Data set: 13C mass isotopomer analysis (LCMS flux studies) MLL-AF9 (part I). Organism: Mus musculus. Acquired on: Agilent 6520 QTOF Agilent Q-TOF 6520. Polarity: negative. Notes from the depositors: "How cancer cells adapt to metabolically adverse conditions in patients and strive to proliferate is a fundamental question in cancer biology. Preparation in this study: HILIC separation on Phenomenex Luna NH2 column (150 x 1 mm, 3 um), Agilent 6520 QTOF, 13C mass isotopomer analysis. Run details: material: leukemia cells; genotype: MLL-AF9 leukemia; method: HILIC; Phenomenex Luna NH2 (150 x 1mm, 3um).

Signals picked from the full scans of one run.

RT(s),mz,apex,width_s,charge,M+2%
98,136.936,3.3e3,10,-,-
98,314.905,3.0e3,10,-,-
98,260.918,2.7e3,10,-,-
98,141.016,2.6e3,19,-,-
98,130.888,2.4e3,8,-,-
98,214.913,2.2e3,11,-,-
98,128.893,2.2e3,8,-,-
98,174.955,2.1e3,10,-,-
98,173.957,2.1e3,9,-,-
98,196.903,2.1e3,11,-,-
98,415.177,2.1e3,14,-,-
98,640.278,2.1e3,15,-,-
98,304.066,2.1e3,10,-,-
98,310.901,2.0e3,10,-,-
98,270.937,2.0e3,8,-,-
98,162.838,2.0e3,11,-,-
98,195.033,1.9e3,9,-,-
98,356.993,1.8e3,10,-,-
98,311.911,1.7e3,11,-,-
98,374.139,1.7e3,12,-,-
98,313.907,1.6e3,11,-,-
98,197.809,1.2e3,8,-,-
98,305.076,1.2e3,10,-,-
99,192.957,3.8e3,11,-,-
99,292.890,3.0e3,9,-,-
99,670.223,2.9e3,10,-,-
99,134.893,2.3e3,10,-,-
99,160.841,2.3e3,11,-,-
99,364.888,2.3e3,11,-,-
99,159.844,2.2e3,10,-,-
99,306.073,2.0e3,15,-,-
99,503.268,1.9e3,18,-,-
99,513.292,1.8e3,7,-,-
99,287.910,1.6e3,8,-,-
99,194.954,1.5e3,12,-,-
99,268.901,1.3e3,11,-,-
99,664.329,1.2e3,8,-,-
100,148.863,2.2e3,13,-,-
100,527.274,1.5e3,13,1,-
100,195.810,1.3e3,14,-,-
